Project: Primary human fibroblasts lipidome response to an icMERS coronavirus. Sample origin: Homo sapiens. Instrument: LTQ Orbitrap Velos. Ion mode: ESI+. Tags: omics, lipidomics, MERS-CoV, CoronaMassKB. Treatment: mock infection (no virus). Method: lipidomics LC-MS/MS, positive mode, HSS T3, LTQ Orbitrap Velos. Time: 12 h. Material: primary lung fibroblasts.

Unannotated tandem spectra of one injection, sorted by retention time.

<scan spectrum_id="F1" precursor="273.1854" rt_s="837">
<mass>256.2278 255.2492 231.1529 217.1891 215.1792 199.2313 189.1475 149.0824 135.1710</mass>
<intensity>6.2 100.0 12.4 27.5 4.5 5.9 6.0 8.7 5.6</intensity>
</scan>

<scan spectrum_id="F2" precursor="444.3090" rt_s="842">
<mass>428.2258 427.3422 426.4259 409.1121 399.2838 384.1750 381.3170 324.1186</mass>
<intensity>4.1 100.0 14.6 5.1 16.2 5.0 6.8 4.7</intensity>
</scan>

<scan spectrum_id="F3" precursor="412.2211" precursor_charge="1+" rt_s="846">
<mass>395.3696 394.4131 369.3141 357.2354 356.1663 355.1594 313.1763</mass>
<intensity>7.2 6.2 13.3 4.5 100.0 28.6 7.5</intensity>
</scan>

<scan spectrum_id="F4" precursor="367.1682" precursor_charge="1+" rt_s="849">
<mass>350.3517 349.2652 340.1989 335.2500 331.3326 323.3976 311.2088 310.3591 309.2384 307.2489 295.2548 293.3144 291.2181 264.2477 245.2191</mass>
<intensity>9.6 100.0 10.6 4.2 8.1 4.3 5.4 4.2 60.1 29.3 4.3 9.0 7.0 4.4 8.2</intensity>
</scan>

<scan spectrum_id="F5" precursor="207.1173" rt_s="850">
<mass>189.1696 179.1542 163.1785 151.1665 149.1593 147.0951 137.1262 128.9821 123.0974 109.0910 91.0287</mass>
<intensity>28.4 5.6 5.5 13.1 9.8 5.6 6.5 100.0 8.6 12.5 50.1</intensity>
</scan>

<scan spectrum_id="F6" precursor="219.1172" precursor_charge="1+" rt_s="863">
<mass>202.1324 201.1938 177.2138 175.1546 163.1864 158.9911 158.1002 149.1195 145.0896 141.0893 136.9865 135.0571 97.0070 95.0712 90.9936</mass>
<intensity>5.7 30.7 12.0 8.3 15.4 18.3 5.9 25.2 17.6 67.6 5.4 10.6 6.2 7.3 100.0</intensity>
</scan>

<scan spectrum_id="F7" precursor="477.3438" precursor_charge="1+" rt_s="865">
<mass>432.3264 365.2572 364.2578 323.6705 283.8960 282.9223 219.1246 207.0208 182.8132 178.0682 168.0340 161.9384 161.8472 159.9520 133.0842 128.9538 117.9204 108.0313 106.9295 102.1276 96.0794</mass>
<intensity>10.1 6.2 9.0 4.9 4.5 6.2 5.1 4.5 4.5 5.6 5.7 4.4 4.5 6.2 5.6 11.1 4.1 4.7 4.6 100.0 4.4</intensity>
</scan>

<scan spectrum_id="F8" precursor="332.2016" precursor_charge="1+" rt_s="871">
<mass>316.0574 315.2999 314.2596 305.0704 297.1725 296.2503 290.2237 288.3549 287.3516 273.2277 272.3028 259.3073 255.2083 254.1945 251.0887 248.2242 247.0560 231.1826 226.8619 225.0708 219.1796 211.1436 208.1393 198.1917 163.1371 160.1373 150.0356 123.1578</mass>
<intensity>6.1 52.5 100.0 5.6 28.8 9.0 28.9 30.6 10.5 9.8 5.5 6.6 14.7 8.2 6.7 6.2 10.9 6.5 5.9 11.2 16.7 9.9 6.2 7.6 7.3 13.7 7.6 5.7</intensity>
</scan>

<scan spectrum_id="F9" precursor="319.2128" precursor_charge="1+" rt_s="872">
<mass>301.1921 263.0812 261.2119 207.0292 197.1144 179.1770 149.0009 137.0209</mass>
<intensity>24.9 100.0 5.0 24.6 45.8 6.1 4.7 17.3</intensity>
</scan>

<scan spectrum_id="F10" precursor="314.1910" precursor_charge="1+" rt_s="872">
<mass>302.1761 296.2946 278.2163 255.8903 219.1187 202.9224 194.8727 193.1022 149.0592 128.9538 105.0329 91.0539</mass>
<intensity>9.7 75.6 11.2 100.0 12.5 27.2 13.3 12.9 21.5 16.6 19.5 16.7</intensity>
</scan>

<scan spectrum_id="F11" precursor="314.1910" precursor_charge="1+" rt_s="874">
<mass>297.1958 296.2773 219.1159 165.1139</mass>
<intensity>100.0 32.4 23.8 7.2</intensity>
</scan>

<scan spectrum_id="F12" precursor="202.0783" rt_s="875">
<mass>202.0782 184.2061 142.1593</mass>
<intensity>100.0 0.7 11.0</intensity>
</scan>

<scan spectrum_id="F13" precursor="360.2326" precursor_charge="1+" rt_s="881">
<mass>343.3666 342.4115 326.3730 319.2558 317.2975 311.2780 304.2269 303.2576 300.2173 297.2439 295.0225 290.2311 287.2876 283.2915 270.1476 262.1907 246.1606 240.2679 227.0041 223.1789 219.0198 165.0179 139.0103 137.1802 135.1080 113.0957 101.0222 99.0422</mass>
<intensity>80.2 100.0 27.2 20.8 11.5 10.2 13.1 10.3 23.2 22.9 12.3 12.0 14.0 13.4 13.9 23.7 27.6 10.0 12.9 12.7 12.3 20.4 12.9 10.1 11.7 11.5 12.8 13.5</intensity>
</scan>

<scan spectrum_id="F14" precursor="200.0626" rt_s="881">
<mass>200.2373 200.2016 200.1614 200.1346 200.1249 200.1122 200.1010 200.0623 200.0312 200.0227 200.0140 200.0061 199.9973 199.1784 199.1471 199.1123 199.0546</mass>
<intensity>4.3 13.3 1.1 0.6 0.7 0.6 1.0 100.0 0.6 0.6 0.5 0.6 0.5 0.7 0.6 1.7 2.7</intensity>
</scan>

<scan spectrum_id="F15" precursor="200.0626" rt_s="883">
<mass>191.1451 182.1721 167.1469 158.9626 157.9467 157.0081 144.1667 140.0362 81.0600</mass>
<intensity>16.1 100.0 11.6 13.1 7.7 7.0 9.4 20.0 7.5</intensity>
</scan>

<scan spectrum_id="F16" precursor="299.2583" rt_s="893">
<mass>282.2939 281.3293 271.2954 239.1691 221.0927 220.0781 219.1985 207.0621 206.0571 195.1954 194.1878 183.0763 182.1437 181.1526 142.0408</mass>
<intensity>4.4 16.1 4.6 5.8 100.0 70.5 8.0 6.9 4.4 4.9 4.7 9.7 8.6 7.3 5.3</intensity>
</scan>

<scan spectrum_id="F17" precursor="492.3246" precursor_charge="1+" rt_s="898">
<mass>474.2907 418.2233 417.2195 383.8509 364.1777 363.1666 362.1616 361.1585 324.2243 305.0948 269.1856 266.9860 220.7595 184.0750 124.1605</mass>
<intensity>8.8 100.0 11.2 4.9 8.1 6.1 48.6 18.1 4.4 7.0 7.2 6.3 4.7 5.4 4.4</intensity>
</scan>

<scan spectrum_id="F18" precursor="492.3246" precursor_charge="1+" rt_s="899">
<mass>483.7608 475.3244 474.3095 436.2473 429.4334 419.2491 418.3320</mass>
<intensity>18.7 100.0 88.9 13.1 5.3 4.8 12.4</intensity>
</scan>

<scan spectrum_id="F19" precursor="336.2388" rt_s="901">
<mass>306.7203 290.9583 280.2899 244.9775 238.7289 218.9221 197.1720 196.1721 169.2162</mass>
<intensity>71.4 75.8 76.9 71.9 66.1 74.7 75.1 100.0 82.6</intensity>
</scan>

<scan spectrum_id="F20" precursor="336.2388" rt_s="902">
<mass>319.2409 318.2270 304.2782 302.2903 301.3499 294.3167 292.2563 291.2459 279.2523 277.3354 276.1449 266.3142 258.0980 257.0826 252.3135 236.2560 224.2222 139.1054 115.1087</mass>
<intensity>38.0 100.0 7.8 7.2 11.0 12.7 20.8 15.4 6.1 12.3 6.2 7.5 25.6 5.4 7.2 4.7 7.9 9.5 6.5</intensity>
</scan>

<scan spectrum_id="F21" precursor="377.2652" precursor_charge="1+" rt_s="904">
<mass>360.3815 359.2912 345.3560 341.4177 332.1678 331.2302 321.2913 319.3060 317.1771 313.2252 307.2805 303.2134 297.1894 296.2540 293.1828 289.1215 263.2701 261.1810 255.1371 253.1656 251.2725 227.2800 225.0595 123.0592</mass>
<intensity>9.9 100.0 4.5 10.9 6.9 8.7 5.1 5.5 12.1 4.7 6.9 7.3 6.4 4.1 9.4 4.7 4.9 8.8 6.2 6.6 5.1 5.5 4.1 7.5</intensity>
</scan>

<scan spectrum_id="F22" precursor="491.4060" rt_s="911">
<mass>482.9332 475.1278 474.4511 473.3839 465.3599 459.8888 456.4316 449.3816 447.2995 446.4437 435.4301 433.4587 431.4202 419.3035 417.4378 407.3205 406.3374 389.4807 365.3394 363.8186 349.2936 311.2888 304.3407 271.1599 269.2832 235.1934 191.1911 177.2301</mass>
<intensity>69.6 26.6 66.9 100.0 7.4 9.9 10.8 13.8 11.9 15.7 98.2 19.1 16.7 8.0 31.1 9.8 9.6 7.2 7.8 6.7 7.1 8.1 7.9 7.0 9.5 8.0 8.9 9.1</intensity>
</scan>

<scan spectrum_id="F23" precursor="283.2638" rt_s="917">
<mass>265.2023 247.2049 237.2237 227.1710 223.2563 219.2233 213.1898 199.2416 177.1466 169.1196 165.1747 163.1606 151.0267 137.0315 123.1345</mass>
<intensity>100.0 41.6 4.4 9.4 4.8 5.9 5.8 6.0 11.0 5.4 4.3 4.3 10.9 7.6 8.9</intensity>
</scan>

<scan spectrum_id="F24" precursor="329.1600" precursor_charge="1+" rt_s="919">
<mass>269.1875 268.2639 260.1382 245.1173 244.9906 242.1286 226.8855 209.0965 199.2435 187.1118 174.9919 149.0596 129.0181 98.9841</mass>
<intensity>5.8 100.0 4.1 21.7 4.2 4.8 18.3 34.7 4.5 37.0 10.7 12.0 4.7 85.3</intensity>
</scan>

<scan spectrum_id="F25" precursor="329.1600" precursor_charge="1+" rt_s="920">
<mass>311.2209 301.3072 273.1299 269.1422 268.3006 259.2275 253.0536 251.1151 245.2692 217.0786 213.1133 209.0812 187.1951 185.0537 177.0538 175.0963 157.0980</mass>
<intensity>24.7 6.3 100.0 31.3 29.5 11.0 38.5 22.7 10.5 16.9 25.6 16.7 9.8 4.6 4.2 4.7 5.7</intensity>
</scan>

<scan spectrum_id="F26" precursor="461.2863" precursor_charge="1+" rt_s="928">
<mass>454.1169 444.4072 443.2866 429.4312 425.9734 405.2544 403.2023 402.1642 401.2827 399.1108 397.8584 389.2298 381.2646 374.3432 349.4035 348.4147 339.2805 332.2527 323.2301 322.3982 321.2826 315.1884 307.2914 306.3736 297.2117 256.2917 249.3007 141.1261</mass>
<intensity>5.4 14.8 94.8 6.4 5.5 36.5 16.0 5.7 13.6 6.5 6.1 5.9 7.0 8.2 22.2 100.0 7.0 5.8 5.3 5.7 49.0 5.3 6.9 5.5 11.3 5.3 7.3 5.7</intensity>
</scan>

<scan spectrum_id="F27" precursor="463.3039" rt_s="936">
<mass>455.4825 454.8595 453.9565 446.2753 445.3369 429.3654 427.4053 421.3735 419.7675 417.4212 416.2669 405.3327 404.1652 403.1322 383.2983 378.4091 376.3571 371.1728 362.7371 361.2827 345.1819 343.3671 324.2640</mass>
<intensity>45.5 100.0 4.3 46.5 68.2 4.2 6.2 4.7 5.5 4.2 5.2 83.1 4.7 16.1 7.3 4.2 14.0 13.5 4.9 5.3 5.2 4.3 5.6</intensity>
</scan>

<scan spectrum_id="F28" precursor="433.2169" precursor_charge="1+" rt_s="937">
<mass>193.1015 115.0546 105.0335 98.9841</mass>
<intensity>100.0 7.9 20.2 14.5</intensity>
</scan>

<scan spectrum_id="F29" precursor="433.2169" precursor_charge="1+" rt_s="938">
<mass>424.2796 416.3238 415.1632 323.0313 321.1209 313.2341 309.1417 193.1014 104.9315</mass>
<intensity>6.0 8.2 100.0 5.4 9.5 8.6 49.0 7.4 40.0</intensity>
</scan>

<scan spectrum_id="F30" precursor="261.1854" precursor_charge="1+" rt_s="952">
<mass>243.1978 225.2463 217.1925 215.2642 205.2597 203.2578 191.2348 187.1823 177.9766 177.1015 163.1115 149.0859 139.1344 135.1711 133.0863 107.1320 99.0416 89.0555 80.9582</mass>
<intensity>68.1 5.2 8.7 6.9 36.8 11.2 32.3 14.4 6.4 90.5 83.8 100.0 12.0 55.0 5.8 8.8 6.3 4.0 4.2</intensity>
</scan>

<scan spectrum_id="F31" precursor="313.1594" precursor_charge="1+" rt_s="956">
<mass>295.1876 257.1357 235.0952 217.1021 91.0280</mass>
<intensity>100.0 12.3 17.3 79.8 15.7</intensity>
</scan>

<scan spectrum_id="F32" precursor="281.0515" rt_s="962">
<mass>264.1994 263.2541 245.2583 223.1799 207.2439 123.1484</mass>
<intensity>4.4 100.0 24.6 6.1 5.9 5.0</intensity>
</scan>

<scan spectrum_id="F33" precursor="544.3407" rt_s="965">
<mass>527.4175 526.3912 499.6959 459.2019 183.9843</mass>
<intensity>11.9 100.0 6.3 4.6 75.0</intensity>
</scan>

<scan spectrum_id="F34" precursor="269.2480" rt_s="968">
<mass>252.2585 251.2145 233.2124 225.2347 223.2076 209.2273 205.2195 195.0726 177.2126 163.1802 151.1007 149.1054 135.1599 129.0358 127.0934 125.1523 123.0883 121.0473 111.0951 109.0999</mass>
<intensity>14.4 100.0 38.7 5.5 6.4 11.3 4.2 8.1 9.2 7.1 4.6 6.7 6.2 5.8 6.5 7.9 8.3 5.6 7.9 4.7</intensity>
</scan>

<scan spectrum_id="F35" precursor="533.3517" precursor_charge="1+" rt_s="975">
<mass>525.4722 524.7019 516.5200 515.4796 498.3165 488.3929 479.5057 477.4568 475.3262 474.2397 473.2881 472.0728 457.5029 456.4331 449.1265 441.2885 421.3809 420.3034 416.2928 413.1844 411.3544 394.0798 371.2300 363.3149 341.8856 291.2145 289.3409 273.7108</mass>
<intensity>64.0 99.9 78.6 100.0 9.5 33.2 10.3 10.8 18.2 7.7 30.6 10.3 31.5 8.1 7.8 13.9 23.8 8.9 12.1 25.9 16.7 11.3 11.2 7.4 17.1 12.4 16.0 20.0</intensity>
</scan>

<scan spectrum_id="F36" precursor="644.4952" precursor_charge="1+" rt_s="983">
<mass>571.5029 571.1247 569.5789 526.0003 519.2632 421.3653 244.0706 213.8926 177.1123 133.0860 117.0907</mass>
<intensity>4.5 4.7 5.0 5.0 11.8 5.4 5.0 6.1 17.3 100.0 13.2</intensity>
</scan>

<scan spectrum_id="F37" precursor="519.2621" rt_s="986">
<mass>508.4450 502.5378 501.5128 488.4917 487.4387 483.2728 476.5485 463.4586 461.3741 459.3841 433.3427 432.4782 426.7992 421.4654 417.3812 407.4276 389.4104 372.2873 364.3511 351.1057 343.3330 333.2664 329.3372 327.3431 319.2152 281.1835 253.1440 142.1536</mass>
<intensity>5.8 12.8 100.0 5.9 16.1 5.4 16.8 11.7 16.4 38.6 26.7 11.5 17.6 10.1 14.1 8.7 14.6 11.6 6.8 5.4 5.7 13.9 7.2 9.1 10.4 7.0 8.0 5.3</intensity>
</scan>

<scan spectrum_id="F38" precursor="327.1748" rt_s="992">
<mass>309.2642 267.1987 251.0803 249.2789 225.1525 214.2093 207.0948 205.0897 174.9983 169.0979 70.0946</mass>
<intensity>34.5 5.2 25.0 5.2 7.3 4.9 100.0 11.3 4.4 74.6 5.8</intensity>
</scan>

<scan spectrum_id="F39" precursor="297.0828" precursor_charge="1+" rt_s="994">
<mass>281.0240 279.2707 261.3023 237.2696 233.2695 219.0802 205.1942 193.1418 191.1330 181.0913 179.1478 165.1320 153.1438 151.0774 141.1006 137.0865 119.1185 109.1062 95.0811</mass>
<intensity>100.0 77.5 23.2 4.6 4.7 65.7 5.3 11.9 7.0 5.9 7.1 5.5 5.0 12.8 5.2 10.6 5.0 6.1 4.5</intensity>
</scan>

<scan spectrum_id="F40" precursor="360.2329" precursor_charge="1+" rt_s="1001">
<mass>344.3055 343.3380 342.3172 339.0055 325.1698 315.9106 315.2267 300.2928 299.1006 297.2130 290.2766 282.9851 281.3302 276.2017 253.2345 246.9469 239.7733 234.1736 230.2553 205.1313 202.1580 195.1411 191.1664 152.0077 136.0448 121.0648 97.0789 87.0323</mass>
<intensity>5.2 46.7 100.0 7.3 11.0 7.4 23.2 22.2 9.7 15.1 6.5 6.1 6.0 7.8 8.8 5.1 15.0 9.2 6.8 17.8 18.0 8.3 4.5 4.7 5.6 9.7 5.4 4.2</intensity>
</scan>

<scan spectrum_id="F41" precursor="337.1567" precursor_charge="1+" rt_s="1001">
<mass>337.1554 319.2620 289.3182 281.1701 176.0037 175.1530 164.1541 149.1329 135.0798 129.1260 123.1166 109.1014 99.0309 98.8924 95.0855</mass>
<intensity>100.0 8.4 4.8 9.7 4.9 6.3 5.2 7.8 7.2 4.6 8.5 12.2 4.7 4.0 8.8</intensity>
</scan>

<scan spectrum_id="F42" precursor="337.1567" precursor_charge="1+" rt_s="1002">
<mass>319.3087 305.2549 301.2667 291.3346 281.1706 279.2078 277.1727 267.2321 263.2367 261.2955 259.0797 237.1737 235.2135 215.0557 203.0538 195.0951 190.9696</mass>
<intensity>100.0 9.2 6.7 17.9 7.0 6.9 7.4 5.1 15.2 5.3 4.7 4.5 4.1 9.7 4.1 10.7 6.3</intensity>
</scan>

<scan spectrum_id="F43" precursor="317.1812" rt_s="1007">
<mass>299.3036 261.0355 197.1999 196.1179 195.1263 194.1564 193.1121 149.0627 119.0906 118.0089 117.0002</mass>
<intensity>28.0 10.1 5.5 4.5 19.0 17.4 5.3 4.1 31.9 100.0 71.5</intensity>
</scan>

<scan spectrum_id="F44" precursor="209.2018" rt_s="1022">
<mass>191.2115 181.1515 177.1252 165.1295 163.1761 151.1078 149.0253 137.1025 121.0977 113.0989 94.0495 81.0990</mass>
<intensity>100.0 11.5 8.0 4.2 22.6 20.4 9.7 9.8 4.9 8.2 4.6 6.7</intensity>
</scan>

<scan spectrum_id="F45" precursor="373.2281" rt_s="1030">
<mass>355.2238 341.7749 283.2636 192.9438 96.1267</mass>
<intensity>76.6 70.6 100.0 79.7 70.3</intensity>
</scan>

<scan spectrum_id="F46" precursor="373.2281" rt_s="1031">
<mass>364.3796 357.1925 356.3580 355.3976 354.3709 327.0548 317.2589 313.1886 289.1982 283.3527 271.0113 269.1392 255.3213 249.0225 243.1969 207.1951 187.1056 149.0506</mass>
<intensity>5.9 18.1 10.0 100.0 5.1 4.4 13.7 17.6 6.0 10.1 17.5 6.3 8.5 4.3 4.1 4.5 4.1 5.8</intensity>
</scan>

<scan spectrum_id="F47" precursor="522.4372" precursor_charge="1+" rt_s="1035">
<mass>505.3666 503.7307 433.3400 361.2915 289.1257 217.0759 145.0310</mass>
<intensity>100.0 4.1 7.6 7.5 22.5 4.3 16.7</intensity>
</scan>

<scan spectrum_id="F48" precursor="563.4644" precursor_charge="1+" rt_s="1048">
<mass>555.0273 552.0817 547.5377 546.5336 545.4987 527.5474 519.1606 518.4879 505.3940 502.4722 490.7012 482.7573 479.5166 477.9514 476.4616 473.4458 461.3137 459.2841 450.4185 446.3515 444.3454 403.1768 401.1642 394.3944 393.3143 388.4002 363.1050 241.1824</mass>
<intensity>8.1 22.8 27.8 36.3 100.0 10.8 8.9 12.6 20.3 15.1 8.6 14.3 9.2 10.6 19.4 9.1 13.4 8.3 9.0 7.2 7.4 8.0 7.6 7.8 7.9 6.4 6.8 6.2</intensity>
</scan>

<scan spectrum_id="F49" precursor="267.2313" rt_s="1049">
<mass>250.1339 249.2047 231.2050 223.2340 221.1473 211.2251 209.1144 193.1871 191.1997 183.1180 169.1118 165.1483 151.1953 149.0601 140.9137 137.0564 129.0594 125.0113 123.1168 113.0487 109.0437</mass>
<intensity>8.7 100.0 44.7 9.1 21.4 8.5 8.9 9.2 18.4 9.1 12.5 15.9 13.4 5.5 7.1 9.5 4.8 6.9 8.0 8.5 8.7</intensity>
</scan>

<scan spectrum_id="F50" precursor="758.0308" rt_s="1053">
<mass>740.5604 732.5103 728.4732 713.7231 698.5417 697.7565 668.7691 667.6277 666.4738 664.5323 658.4806 619.7695 606.3579 578.3672 543.5367 503.4670 473.4621 461.1224 460.4816 429.2623 353.3771 341.1465 340.1928 299.0757 281.1040 239.2895 184.0908 175.0133</mass>
<intensity>25.0 22.8 13.8 31.7 31.5 23.1 18.2 12.0 10.8 14.1 14.8 12.9 11.8 13.5 11.6 22.2 14.8 18.3 11.8 18.0 15.6 11.1 17.0 10.7 100.0 13.3 48.6 11.2</intensity>
</scan>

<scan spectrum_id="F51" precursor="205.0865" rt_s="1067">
<mass>200.0422 187.0535 177.1996 164.9402 163.9684 162.8515 161.1584 149.0613 146.8263 135.0499 109.1186 95.0938 80.9113</mass>
<intensity>32.3 67.1 32.3 17.2 47.6 6.4 18.1 68.6 68.4 100.0 8.6 9.3 5.5</intensity>
</scan>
